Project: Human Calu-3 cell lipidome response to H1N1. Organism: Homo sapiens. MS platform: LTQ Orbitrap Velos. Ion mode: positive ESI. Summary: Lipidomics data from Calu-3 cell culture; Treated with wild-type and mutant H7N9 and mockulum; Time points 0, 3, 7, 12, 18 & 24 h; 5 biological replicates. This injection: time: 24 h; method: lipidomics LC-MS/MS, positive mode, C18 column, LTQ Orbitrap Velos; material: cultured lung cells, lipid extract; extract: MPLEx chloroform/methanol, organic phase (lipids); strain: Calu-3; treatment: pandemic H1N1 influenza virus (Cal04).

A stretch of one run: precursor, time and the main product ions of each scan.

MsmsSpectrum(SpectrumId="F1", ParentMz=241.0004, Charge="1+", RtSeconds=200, moz=[77.0527, 105.0158, 145.0074, 158.9294, 166.0813, 181.0312, 195.0680, 198.0075, 199.0774, 205.1071, 208.9591, 223.0812, 226.9826], intensity=[11, 10, 17, 100, 5, 5, 11, 4, 6, 8, 12, 81, 54])

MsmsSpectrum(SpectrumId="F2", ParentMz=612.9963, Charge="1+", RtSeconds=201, moz=[220.9513, 222.0984, 355.1383, 356.1558, 357.1145, 358.1126, 395.2680, 397.2883, 416.1108, 418.6942, 423.2076, 451.1880, 473.4533, 484.1400, 528.1594, 529.9371, 531.0454, 544.9916, 553.7038, 554.9421, 569.0657, 580.2184, 580.9375, 582.2260, 583.9449, 595.1978, 596.1782, 597.5658], intensity=[5, 6, 32, 100, 79, 58, 5, 7, 5, 9, 6, 7, 8, 13, 22, 5, 21, 6, 15, 22, 35, 36, 7, 13, 5, 19, 9, 9])

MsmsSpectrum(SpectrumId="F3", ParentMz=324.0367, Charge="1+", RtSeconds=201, moz=[104.9904, 128.9517, 160.0322, 213.0201, 234.9140], intensity=[5, 90, 100, 4, 13])

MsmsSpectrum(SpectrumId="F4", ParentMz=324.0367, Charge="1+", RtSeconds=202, moz=[128.9957, 145.0144, 160.0262, 171.1844, 177.1937, 191.9420, 210.9542, 213.0310, 222.0589, 235.9897, 239.1640, 240.9472, 241.9837, 243.0773, 261.2260, 265.9063, 271.3411, 278.3286, 279.1702, 280.2810, 281.2975, 289.2922, 306.3188, 307.1774, 311.1204], intensity=[10, 7, 100, 7, 7, 8, 10, 10, 8, 15, 30, 21, 22, 8, 9, 7, 8, 4, 6, 8, 5, 7, 28, 31, 9])

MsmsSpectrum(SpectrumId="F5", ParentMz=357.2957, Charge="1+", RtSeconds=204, moz=[99.1341, 111.9895, 115.0375, 117.9749, 128.9517, 144.9251, 164.9185, 238.7643, 268.9921, 285.0067, 286.0061, 287.0026, 288.0009, 294.0838, 338.3774], intensity=[4, 4, 89, 5, 100, 13, 12, 4, 9, 8, 6, 35, 6, 4, 5])

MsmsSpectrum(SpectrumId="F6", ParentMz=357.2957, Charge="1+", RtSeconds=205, moz=[113.1466, 115.0057, 132.9928, 227.0897, 245.1183, 339.0980, 340.1081], intensity=[10, 40, 16, 20, 100, 10, 8])

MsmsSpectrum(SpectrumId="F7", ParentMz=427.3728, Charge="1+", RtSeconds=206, moz=[101.0584, 111.0425, 128.9517, 129.0529, 136.0598, 147.0626, 164.9181, 269.2063, 348.0656], intensity=[49, 100, 26, 69, 40, 4, 5, 5, 4])

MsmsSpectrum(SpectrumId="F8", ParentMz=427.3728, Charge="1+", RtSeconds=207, moz=[129.0163, 269.1613, 287.2156], intensity=[13, 100, 26])

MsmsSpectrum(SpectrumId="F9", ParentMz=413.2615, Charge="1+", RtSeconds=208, moz=[111.0702, 129.0387, 171.1842, 189.0935, 251.0805, 255.1743, 269.2182, 273.1523, 283.1392, 287.2539, 299.1253, 301.1216, 302.3099, 309.1035, 314.9280, 316.9810, 322.8800, 328.0273, 328.9108, 339.2390, 340.8185, 349.9509, 353.0494, 369.0474, 369.9660, 371.1203, 395.2684, 396.0170], intensity=[16, 35, 7, 9, 7, 100, 83, 49, 6, 53, 12, 71, 9, 7, 6, 6, 12, 25, 32, 7, 6, 15, 22, 15, 8, 11, 32, 30])

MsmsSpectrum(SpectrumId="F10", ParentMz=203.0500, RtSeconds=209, moz=[127.0466, 132.9942, 142.1830, 150.0498, 157.0207, 158.1284, 159.0864, 161.1558, 161.9998, 171.1010, 175.2158, 185.0742, 186.1117], intensity=[17, 5, 20, 21, 100, 18, 10, 43, 84, 8, 11, 13, 65])

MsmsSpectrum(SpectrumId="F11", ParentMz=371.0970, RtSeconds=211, moz=[101.0586, 111.0426, 129.0530, 149.0427, 195.0330, 266.9955, 285.0057, 355.0651], intensity=[9, 18, 21, 8, 7, 11, 69, 100])

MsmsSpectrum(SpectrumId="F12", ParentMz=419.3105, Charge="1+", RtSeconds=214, moz=[127.0490, 148.9686, 275.0757, 293.1811, 297.2648, 401.0429, 402.1603], intensity=[36, 9, 100, 54, 6, 13, 8])

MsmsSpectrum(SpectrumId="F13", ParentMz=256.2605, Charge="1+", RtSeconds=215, moz=[83.0199, 140.0439, 184.0121, 193.1862, 194.2111, 200.1505, 210.1943, 212.2650, 220.1738, 221.1129, 224.0920, 238.1736, 239.2126], intensity=[5, 6, 5, 8, 4, 16, 6, 6, 23, 7, 7, 100, 67])

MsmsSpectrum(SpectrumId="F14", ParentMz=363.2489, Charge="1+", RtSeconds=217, moz=[99.1333, 148.9955, 247.0374, 265.0172, 345.0549], intensity=[22, 17, 100, 21, 13])

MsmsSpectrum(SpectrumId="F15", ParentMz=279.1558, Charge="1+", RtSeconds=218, moz=[149.0174, 167.0856, 203.0544, 204.2144, 205.0030, 261.1661], intensity=[20, 10, 6, 5, 100, 29])

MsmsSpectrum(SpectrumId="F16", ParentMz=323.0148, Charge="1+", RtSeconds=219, moz=[101.1198, 141.1622, 142.9296, 151.1525, 164.8877, 185.1186, 186.0807, 203.1931, 207.0858, 209.0052, 210.8757, 213.2224, 217.0798, 225.1525, 226.2117, 237.0339, 257.2632, 262.3088, 263.0580, 264.7130, 274.7613, 277.2570, 287.1827, 287.9256, 291.1111, 305.1662, 306.2618, 314.1767], intensity=[25, 5, 37, 12, 6, 6, 9, 18, 9, 47, 100, 9, 9, 13, 10, 14, 19, 6, 20, 5, 6, 19, 9, 10, 19, 67, 17, 15])

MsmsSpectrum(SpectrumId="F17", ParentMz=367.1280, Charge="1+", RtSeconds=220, moz=[90.0539, 114.0357, 116.0691, 160.0404, 176.0681, 200.0346, 203.0786, 208.0938, 217.0610, 220.0394, 232.0602, 234.0549, 317.0907, 335.1013], intensity=[9, 5, 7, 100, 6, 6, 4, 7, 44, 17, 5, 8, 4, 26])

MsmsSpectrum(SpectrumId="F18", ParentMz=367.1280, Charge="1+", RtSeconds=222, moz=[159.9588, 208.0324, 231.9919, 308.9907, 335.1409, 340.0159, 349.1270], intensity=[100, 18, 5, 29, 19, 13, 4])

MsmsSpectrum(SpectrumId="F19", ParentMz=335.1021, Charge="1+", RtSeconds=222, moz=[91.0533, 114.0360, 160.0403, 176.0679, 189.0663, 204.0301, 215.1245, 216.1280, 217.0608, 220.0392, 222.0408, 303.1367, 317.0915], intensity=[8, 9, 100, 56, 22, 10, 25, 52, 47, 10, 7, 9, 7])

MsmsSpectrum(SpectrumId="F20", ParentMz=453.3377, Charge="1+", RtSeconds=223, moz=[209.1617, 322.2444, 340.2553, 435.3268, 453.3373], intensity=[4, 12, 4, 67, 100])

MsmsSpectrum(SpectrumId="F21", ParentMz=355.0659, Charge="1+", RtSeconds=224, moz=[261.0181, 266.9957, 274.0950, 285.0058], intensity=[100, 7, 5, 46])

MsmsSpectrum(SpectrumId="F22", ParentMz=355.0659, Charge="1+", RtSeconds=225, moz=[103.0650, 133.0578, 160.0012, 175.0967, 191.1025, 199.1206, 221.0643, 227.2432, 255.0418, 256.0872, 260.9926, 266.9278, 268.0952, 279.2354, 283.8415, 285.1623, 293.1000, 296.1101, 297.3306, 299.2397, 311.2079, 319.1763, 320.3534, 323.1600, 336.2613, 337.2104, 338.2793, 346.6772], intensity=[9, 12, 8, 10, 7, 19, 10, 14, 9, 23, 100, 49, 11, 27, 24, 8, 16, 13, 15, 13, 8, 8, 9, 19, 18, 89, 18, 9])

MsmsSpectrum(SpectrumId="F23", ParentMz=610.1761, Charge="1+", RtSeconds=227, moz=[149.0426, 221.0809, 239.0916, 266.9943, 281.0472, 285.0056, 299.0569, 344.9710, 355.0647, 400.9778, 415.0302, 418.9890], intensity=[18, 30, 10, 4, 17, 30, 18, 6, 100, 13, 10, 7])

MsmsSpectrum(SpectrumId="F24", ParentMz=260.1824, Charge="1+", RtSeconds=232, moz=[85.0730, 201.0108, 242.1374, 243.1036], intensity=[10, 100, 16, 17])

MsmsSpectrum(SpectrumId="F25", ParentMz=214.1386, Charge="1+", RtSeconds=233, moz=[114.1033, 140.9707, 143.0684, 154.1770, 155.2013, 156.1402, 157.1796, 158.0248, 169.1112, 179.1513, 182.0984, 196.1656, 197.1090], intensity=[20, 11, 14, 14, 4, 28, 4, 94, 9, 5, 17, 67, 100])

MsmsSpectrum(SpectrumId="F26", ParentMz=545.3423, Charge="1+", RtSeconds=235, moz=[194.0732, 210.0232, 285.1921, 341.1653, 345.0424, 380.0268, 381.0846, 385.0681, 398.9799, 414.1113, 429.1073, 446.3449, 460.1275, 460.9638, 462.4673, 463.0826, 464.2393, 469.1351, 471.0649, 479.8116, 483.2337, 485.1598, 485.9299, 487.2519, 527.2203, 528.0609, 529.3385, 545.3478], intensity=[15, 25, 12, 34, 10, 26, 16, 9, 19, 26, 15, 23, 41, 13, 17, 8, 22, 11, 15, 21, 10, 19, 16, 35, 100, 64, 14, 96])

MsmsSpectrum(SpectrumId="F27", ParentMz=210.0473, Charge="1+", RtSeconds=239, moz=[124.0592, 125.1222, 138.1149, 146.1864, 151.0310, 167.1602, 168.1170, 178.0047, 179.0676, 181.0641, 182.2116, 192.2130, 193.1291], intensity=[6, 8, 15, 6, 5, 10, 23, 20, 7, 15, 45, 49, 100])

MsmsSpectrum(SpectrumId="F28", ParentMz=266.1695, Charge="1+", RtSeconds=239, moz=[100.0749, 152.1048, 161.9861, 207.0294, 223.9747, 224.9756, 225.0393, 238.1523, 266.1688], intensity=[1, 3, 1, 2, 8, 20, 2, 1, 100])

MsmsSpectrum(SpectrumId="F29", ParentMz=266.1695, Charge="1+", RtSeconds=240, moz=[114.0511, 154.0435, 168.1193, 175.1139, 180.7895, 191.1365, 192.1986, 195.1348, 203.1077, 204.0354, 206.0645, 207.0381, 208.1041, 220.0058, 222.0841, 223.2440, 224.9172, 231.1734, 234.1943, 238.2622, 239.0303, 248.0919, 249.1264], intensity=[5, 4, 5, 14, 6, 4, 12, 5, 6, 16, 17, 35, 4, 6, 10, 5, 19, 14, 9, 20, 9, 100, 54])

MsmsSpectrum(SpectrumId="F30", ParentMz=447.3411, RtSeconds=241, moz=[85.0946, 141.1332, 148.9769, 282.0759, 284.0307, 289.1403, 293.1707, 307.1530, 315.9202, 317.8945, 335.6780, 344.3560, 362.0969, 364.8761, 384.0797, 385.0479, 387.0899, 389.2710, 397.9012, 402.9815, 403.9398, 405.7169, 411.9653, 415.0310, 429.1214, 430.1534, 431.1559, 438.7835], intensity=[11, 69, 5, 5, 11, 42, 5, 45, 8, 13, 7, 9, 8, 8, 21, 8, 12, 6, 6, 7, 5, 5, 9, 6, 55, 28, 100, 11])

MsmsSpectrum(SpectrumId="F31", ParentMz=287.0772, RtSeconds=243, moz=[157.1025, 176.9728, 187.0937, 201.1946, 205.2230, 225.0533, 226.9601, 241.2185, 244.0532, 255.0532, 257.1917, 269.2145, 270.1345], intensity=[4, 100, 5, 5, 7, 4, 9, 7, 5, 74, 17, 72, 11])

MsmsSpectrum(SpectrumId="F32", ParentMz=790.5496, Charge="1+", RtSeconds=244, moz=[448.1977, 603.7471, 605.7715, 703.4503, 705.4060, 708.1813, 714.6393, 726.9913, 727.7942, 741.0165, 744.2600, 746.4301, 755.0079, 772.4584, 777.7861], intensity=[4, 6, 100, 7, 12, 7, 6, 4, 5, 7, 6, 5, 9, 17, 14])

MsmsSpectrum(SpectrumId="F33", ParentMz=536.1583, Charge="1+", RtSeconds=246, moz=[147.0643, 149.0429, 167.0534, 221.0809, 223.0606, 281.0475, 299.0578, 326.9605, 341.0129, 344.9726, 359.0227, 415.0313, 503.1069], intensity=[6, 65, 13, 16, 12, 87, 100, 5, 10, 22, 14, 55, 4])

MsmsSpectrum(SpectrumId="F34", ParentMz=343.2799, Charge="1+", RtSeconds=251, moz=[101.0965, 119.0667, 123.0658, 197.1844, 205.1523, 222.0646, 225.1696, 231.1324, 240.2608, 243.1484, 245.1913, 250.0726, 253.2054, 255.0925, 258.1070, 268.2768, 269.1703, 273.2032, 282.7979, 285.1917, 299.2025, 300.1224, 311.1906, 313.2801, 325.1965, 326.2328, 327.1305, 334.2943], intensity=[13, 16, 8, 7, 8, 9, 8, 100, 72, 46, 8, 8, 11, 30, 7, 10, 21, 20, 16, 35, 22, 12, 9, 11, 45, 27, 27, 7])

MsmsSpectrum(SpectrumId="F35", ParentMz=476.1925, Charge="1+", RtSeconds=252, moz=[308.0536, 369.1051, 391.1697, 416.0355, 418.0391, 443.1953, 457.4554, 458.2554, 459.2990], intensity=[6, 22, 5, 6, 5, 5, 5, 12, 100])

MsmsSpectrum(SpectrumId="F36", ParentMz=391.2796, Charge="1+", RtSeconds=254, moz=[113.0349, 148.9794, 166.9838, 260.9777, 279.1050], intensity=[29, 95, 16, 25, 100])

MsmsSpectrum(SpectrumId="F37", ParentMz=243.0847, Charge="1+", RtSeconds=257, moz=[100.1001, 110.0998, 112.0960, 113.1221, 123.1288, 127.1676, 141.1216, 147.0807, 154.0206, 157.0159, 165.1573, 166.2030, 167.1688, 168.1068, 169.0948, 172.9277, 181.1183, 183.0749, 185.1297, 197.2512, 198.1474, 199.1590, 207.1436, 211.1403, 214.0905, 215.1984, 225.1683, 226.1074], intensity=[10, 11, 9, 7, 12, 8, 8, 5, 5, 7, 10, 5, 12, 14, 12, 20, 11, 23, 35, 10, 22, 44, 17, 5, 13, 13, 100, 96])

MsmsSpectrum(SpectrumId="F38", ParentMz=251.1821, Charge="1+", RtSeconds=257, moz=[95.0845, 98.9824, 105.0685, 117.0895, 121.0992, 138.9913, 153.0680, 209.9109, 215.1777, 223.0581, 223.9725, 227.9221, 233.0331, 233.1125, 233.1464, 233.1868, 237.9176, 241.9838], intensity=[5, 5, 7, 20, 5, 6, 12, 6, 5, 4, 7, 100, 11, 8, 5, 5, 28, 31])

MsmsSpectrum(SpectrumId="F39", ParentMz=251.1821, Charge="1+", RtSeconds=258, moz=[99.1005, 117.0509, 135.0804, 175.1667, 193.1335, 205.1699, 209.1094, 215.1919, 233.1220], intensity=[4, 85, 7, 93, 21, 6, 5, 7, 100])

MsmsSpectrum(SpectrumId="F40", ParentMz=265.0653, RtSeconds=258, moz=[95.0842, 109.0998, 122.0692, 188.9790, 207.1226, 222.9731, 223.9747, 224.9761, 247.0544, 247.2374, 265.0649], intensity=[4, 5, 5, 20, 3, 85, 59, 5, 4, 5, 100])

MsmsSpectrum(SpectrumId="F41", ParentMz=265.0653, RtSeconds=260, moz=[121.0076, 133.1169, 149.0354, 189.0379, 205.0628, 206.1416, 219.2219, 221.1072, 223.0910, 233.0070, 237.1436, 247.1383, 248.1388], intensity=[4, 5, 15, 4, 4, 24, 9, 4, 4, 5, 6, 100, 5])

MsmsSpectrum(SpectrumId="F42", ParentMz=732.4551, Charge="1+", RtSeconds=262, moz=[143.1158, 171.1103, 184.0707, 185.1260, 199.1775, 213.1568, 225.1561, 227.1718, 237.1198, 270.1773, 281.2174, 284.1928, 338.2376, 341.2135, 355.2635, 369.2812, 383.2605, 397.2746, 409.2743, 426.3004, 454.2956, 468.3505, 496.3395], intensity=[7, 11, 9, 7, 8, 9, 13, 9, 7, 100, 4, 11, 6, 9, 14, 5, 46, 5, 4, 5, 9, 4, 5])

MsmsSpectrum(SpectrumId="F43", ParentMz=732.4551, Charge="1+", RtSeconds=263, moz=[383.3058, 468.3744, 496.4133, 566.7534, 567.3657, 714.4187], intensity=[6, 4, 52, 4, 100, 19])

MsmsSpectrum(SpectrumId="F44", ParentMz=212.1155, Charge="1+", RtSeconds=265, moz=[94.0729, 142.1183, 152.9179, 177.1147, 180.1920, 194.1419, 195.1905], intensity=[7, 100, 6, 11, 5, 42, 11])

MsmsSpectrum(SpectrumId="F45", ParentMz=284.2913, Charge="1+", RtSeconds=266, moz=[137.0872, 150.0800, 152.1696, 184.0637, 195.1827, 198.8857, 200.0352, 222.9315, 224.0680, 225.0284, 238.1341, 239.1878, 239.8381, 242.0718, 248.1914, 249.1581, 252.2581, 266.1183, 267.1465, 267.9985], intensity=[9, 5, 5, 12, 5, 5, 7, 12, 5, 10, 5, 20, 4, 16, 11, 6, 7, 100, 65, 16])

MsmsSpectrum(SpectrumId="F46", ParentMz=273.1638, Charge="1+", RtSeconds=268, moz=[145.0139, 162.9655, 178.9022, 184.8878, 190.0098, 203.1382, 210.1992, 213.1247, 214.9816, 238.2380, 240.9619, 245.0536, 255.1589, 256.1275], intensity=[5, 5, 7, 5, 4, 17, 5, 17, 12, 6, 19, 13, 100, 20])

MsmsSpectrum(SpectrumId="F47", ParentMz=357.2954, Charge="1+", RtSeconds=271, moz=[115.0375, 227.9219, 267.9639, 287.0010, 298.8425, 316.8538, 326.8488], intensity=[54, 18, 31, 6, 4, 100, 18])

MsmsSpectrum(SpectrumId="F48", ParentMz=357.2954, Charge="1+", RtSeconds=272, moz=[113.0745, 114.9562, 133.0286, 227.1722, 245.0901, 257.1551, 294.7218, 297.0995, 299.2065, 339.1141, 340.0677], intensity=[14, 32, 24, 15, 100, 5, 4, 5, 10, 17, 6])

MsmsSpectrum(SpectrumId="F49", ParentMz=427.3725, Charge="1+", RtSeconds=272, moz=[101.0585, 111.0426, 129.0529, 147.0629, 164.9178, 269.2068], intensity=[51, 100, 68, 6, 4, 7])

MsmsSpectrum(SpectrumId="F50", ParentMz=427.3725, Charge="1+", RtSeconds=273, moz=[111.0855, 128.9725, 269.1509, 287.1499, 409.2552], intensity=[4, 15, 100, 32, 5])

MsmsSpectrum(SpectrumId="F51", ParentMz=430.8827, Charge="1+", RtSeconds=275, moz=[208.8995, 318.8839, 320.8740, 373.1513, 413.0342], intensity=[11, 52, 100, 4, 7])
